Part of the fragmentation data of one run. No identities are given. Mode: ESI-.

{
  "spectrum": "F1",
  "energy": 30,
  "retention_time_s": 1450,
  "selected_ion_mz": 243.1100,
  "mz_values": [59.013,91.021,100.932,115.050,115.920,146.960,158.975,159.124,174.955,187.119,197.191,215.115,225.007,231.069],
  "intensity_values": [100,49,77,66,65,509,50,135,999,335,49,448,67,49]
}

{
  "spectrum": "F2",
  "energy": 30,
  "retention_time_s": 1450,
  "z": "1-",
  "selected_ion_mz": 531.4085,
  "mz_values": [62.089,127.099,167.939,211.088,213.791,283.780,519.425,521.841],
  "intensity_values": [781,783,883,845,879,999,905,884]
}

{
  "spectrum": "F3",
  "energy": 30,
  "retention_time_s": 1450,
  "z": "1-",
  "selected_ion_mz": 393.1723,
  "mz_values": [203.919,203.985,275.301,319.387,325.161,325.184],
  "intensity_values": [45,37,47,41,48,999]
}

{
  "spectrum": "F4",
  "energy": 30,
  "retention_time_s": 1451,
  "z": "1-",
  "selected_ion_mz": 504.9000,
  "mz_values": [58.045,73.036,183.193,221.933,248.292,284.156],
  "intensity_values": [735,999,708,754,870,830]
}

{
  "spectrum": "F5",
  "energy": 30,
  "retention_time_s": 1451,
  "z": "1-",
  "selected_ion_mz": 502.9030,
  "mz_values": [58.893,59.991,85.085,172.985,186.807,233.018],
  "intensity_values": [932,886,896,960,865,999]
}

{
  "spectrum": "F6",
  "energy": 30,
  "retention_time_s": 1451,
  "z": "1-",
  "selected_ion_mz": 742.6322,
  "mz_values": [61.987,101.026,114.087,275.310,375.394,389.267,529.985,582.306],
  "intensity_values": [999,30,35,33,36,35,36,45]
}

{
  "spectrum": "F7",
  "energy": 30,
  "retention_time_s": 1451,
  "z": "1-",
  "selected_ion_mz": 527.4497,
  "mz_values": [52.930,89.987,91.021,93.017,93.946,435.421,479.465,507.460,511.420],
  "intensity_values": [51,49,567,999,62,401,61,236,64]
}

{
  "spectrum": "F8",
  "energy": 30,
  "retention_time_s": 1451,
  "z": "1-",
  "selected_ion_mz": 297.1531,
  "mz_values": [89.085,89.925,92.927,102.956,111.148,126.892,218.793,264.984,281.016,297.153],
  "intensity_values": [5,5,10,7,5,5,6,8,12,999]
}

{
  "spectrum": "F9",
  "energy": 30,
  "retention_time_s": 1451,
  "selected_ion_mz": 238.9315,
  "mz_values": [68.923,80.000,91.021,99.005,102.956,112.984,154.063,187.226,191.132,195.139,197.153,210.875,210.888,223.028],
  "intensity_values": [29,23,56,23,523,47,43,26,25,167,22,224,78,999]
}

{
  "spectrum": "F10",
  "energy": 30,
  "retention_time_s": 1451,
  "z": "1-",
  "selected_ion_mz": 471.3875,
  "mz_values": [68.018,91.021,93.017,155.883,210.849,210.870,210.887,210.904,210.923,213.916,275.947,347.012,354.408,379.358],
  "intensity_values": [97,611,223,99,172,479,102,102,92,97,104,93,99,999]
}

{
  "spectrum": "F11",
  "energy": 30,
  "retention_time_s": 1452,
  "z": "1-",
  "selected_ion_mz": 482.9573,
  "mz_values": [59.013,59.962,87.881,91.021,107.148,190.056,245.252,249.290,250.995,281.263,452.457,467.392],
  "intensity_values": [999,152,165,312,161,156,153,145,148,150,264,412]
}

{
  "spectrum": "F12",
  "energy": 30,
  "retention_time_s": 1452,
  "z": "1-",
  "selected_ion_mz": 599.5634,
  "mz_values": [65.925,91.021,153.071,190.038,259.017,534.328,574.256],
  "intensity_values": [880,999,649,976,710,800,734]
}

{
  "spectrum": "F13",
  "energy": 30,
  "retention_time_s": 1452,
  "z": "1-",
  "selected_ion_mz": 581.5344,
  "mz_values": [59.013,61.987,66.022,91.021,152.186,203.807,287.827,393.219,498.539,565.502],
  "intensity_values": [135,150,115,999,113,110,111,119,111,519]
}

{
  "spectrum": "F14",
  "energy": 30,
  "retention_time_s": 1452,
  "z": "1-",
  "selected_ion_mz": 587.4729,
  "mz_values": [64.097,80.935,87.933,105.138,121.069,150.988,415.860,548.563],
  "intensity_values": [999,674,697,727,686,871,776,753]
}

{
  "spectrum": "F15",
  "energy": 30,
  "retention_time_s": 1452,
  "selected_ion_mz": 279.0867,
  "mz_values": [54.975,102.956,128.009,180.982,215.115,236.916,243.110],
  "intensity_values": [27,27,999,31,103,55,94]
}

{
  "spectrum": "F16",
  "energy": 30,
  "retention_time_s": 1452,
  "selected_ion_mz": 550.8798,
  "mz_values": [59.013,67.039,74.990,79.987,81.067,91.021,189.882,252.942,275.007,401.016,415.042,430.415,472.380],
  "intensity_values": [999,355,382,329,369,524,400,468,377,444,370,365,355]
}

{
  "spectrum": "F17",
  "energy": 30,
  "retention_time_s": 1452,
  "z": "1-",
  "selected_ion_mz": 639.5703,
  "mz_values": [61.987,62.930,91.021,93.017,121.867,133.068,162.205,189.190,210.262,284.189,381.356,464.652,547.547,569.601,619.583],
  "intensity_values": [54,62,417,193,69,90,67,69,999,66,88,73,194,66,91]
}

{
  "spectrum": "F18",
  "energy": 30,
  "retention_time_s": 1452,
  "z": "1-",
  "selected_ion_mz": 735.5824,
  "mz_values": [91.021,125.888,135.933,140.021,162.027,302.751,457.255,559.416,604.006,697.466,700.465],
  "intensity_values": [999,647,643,577,556,606,575,720,660,771,684]
}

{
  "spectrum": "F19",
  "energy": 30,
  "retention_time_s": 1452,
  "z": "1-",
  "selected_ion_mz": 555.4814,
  "mz_values": [74.990,91.021,93.017,133.068,141.118,198.848,230.953,434.439,456.409,463.452,467.301,535.492,539.481],
  "intensity_values": [87,897,999,122,76,67,69,84,81,727,78,223,103]
}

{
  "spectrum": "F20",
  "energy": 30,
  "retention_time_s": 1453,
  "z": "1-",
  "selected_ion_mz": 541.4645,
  "mz_values": [51.054,52.062,64.070,90.017,91.021,93.000,93.017,140.922,149.170,210.795,243.928,245.881,335.039,431.424,449.437],
  "intensity_values": [71,73,78,90,931,86,297,81,77,999,83,71,92,78,587]
}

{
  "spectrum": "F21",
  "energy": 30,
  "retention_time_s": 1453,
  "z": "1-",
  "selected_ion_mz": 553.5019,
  "mz_values": [59.013,74.917,74.990,91.021,102.967,151.908,193.843,200.979,221.091,248.110,254.011,307.324,418.147,537.471,553.507],
  "intensity_values": [147,116,196,999,121,122,138,126,115,131,126,132,141,798,437]
}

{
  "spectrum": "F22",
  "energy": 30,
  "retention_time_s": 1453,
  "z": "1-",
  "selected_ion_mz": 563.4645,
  "mz_values": [59.956,61.987,61.997,106.979,155.009,188.196,226.808,372.205,445.530,492.906,495.478],
  "intensity_values": [555,664,674,644,665,695,867,748,839,707,999]
}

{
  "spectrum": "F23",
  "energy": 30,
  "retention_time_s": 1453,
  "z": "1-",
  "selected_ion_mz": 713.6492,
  "mz_values": [60.000,62.070,112.985,294.820,342.671,381.355,586.819,700.388,705.775],
  "intensity_values": [596,503,610,504,589,613,561,999,619]
}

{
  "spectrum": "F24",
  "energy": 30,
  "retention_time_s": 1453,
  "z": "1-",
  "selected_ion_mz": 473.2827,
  "mz_values": [104.067,210.837,210.858,210.876,263.054,264.838,286.316,401.876,421.730,473.283],
  "intensity_values": [32,44,128,52,41,35,33,37,37,999]
}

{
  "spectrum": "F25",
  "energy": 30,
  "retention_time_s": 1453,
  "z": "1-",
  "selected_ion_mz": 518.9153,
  "mz_values": [56.041,87.875,94.981,108.905,210.218,210.231,256.775,451.411,479.797,500.301],
  "intensity_values": [81,82,79,75,424,999,93,83,77,81]
}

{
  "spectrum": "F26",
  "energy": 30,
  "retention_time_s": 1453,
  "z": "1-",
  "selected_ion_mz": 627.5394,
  "mz_values": [52.944,91.021,107.887,111.876,112.997,210.213,210.220,210.233,211.192,457.171,490.009],
  "intensity_values": [69,142,75,77,66,140,293,999,81,80,85]
}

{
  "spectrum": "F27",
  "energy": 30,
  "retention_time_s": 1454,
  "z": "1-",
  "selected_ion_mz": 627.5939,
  "mz_values": [79.113,91.021,162.198,227.092,280.059,302.855,347.234,389.755],
  "intensity_values": [717,999,700,678,798,798,713,687]
}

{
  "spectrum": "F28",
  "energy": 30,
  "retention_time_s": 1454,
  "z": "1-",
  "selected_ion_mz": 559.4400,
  "mz_values": [65.888,84.959,84.962,95.133,102.982,202.023,217.233,352.904,356.117,477.675],
  "intensity_values": [781,778,808,774,825,695,694,833,763,999]
}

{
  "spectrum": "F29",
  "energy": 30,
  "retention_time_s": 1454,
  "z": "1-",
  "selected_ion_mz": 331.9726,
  "mz_values": [52.969,58.983,74.885,102.970,106.985,112.985,118.010,122.067,123.110,128.009,184.022,195.997,213.965,213.977,217.979,316.173],
  "intensity_values": [45,45,43,47,51,84,48,51,56,999,48,57,131,109,284,47]
}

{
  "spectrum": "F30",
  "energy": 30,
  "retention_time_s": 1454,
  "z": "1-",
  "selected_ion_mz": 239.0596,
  "mz_values": [91.021,102.956,112.985,154.063,195.138,223.028],
  "intensity_values": [52,420,51,35,149,999]
}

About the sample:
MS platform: Thermo Q Exactive HF-X Orbitrap
Study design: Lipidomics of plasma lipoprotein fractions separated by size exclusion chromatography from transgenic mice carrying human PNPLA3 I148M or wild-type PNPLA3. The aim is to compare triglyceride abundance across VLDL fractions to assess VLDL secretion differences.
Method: reversed phase C30, polarity switching
Run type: pooled QC
Sample: chromatography: Reversed phase; Thermo Accucore C30 (150 x 2.1 mm, 2.6 µm); material: Blood (plasma); sec fraction: QC Pool
Project: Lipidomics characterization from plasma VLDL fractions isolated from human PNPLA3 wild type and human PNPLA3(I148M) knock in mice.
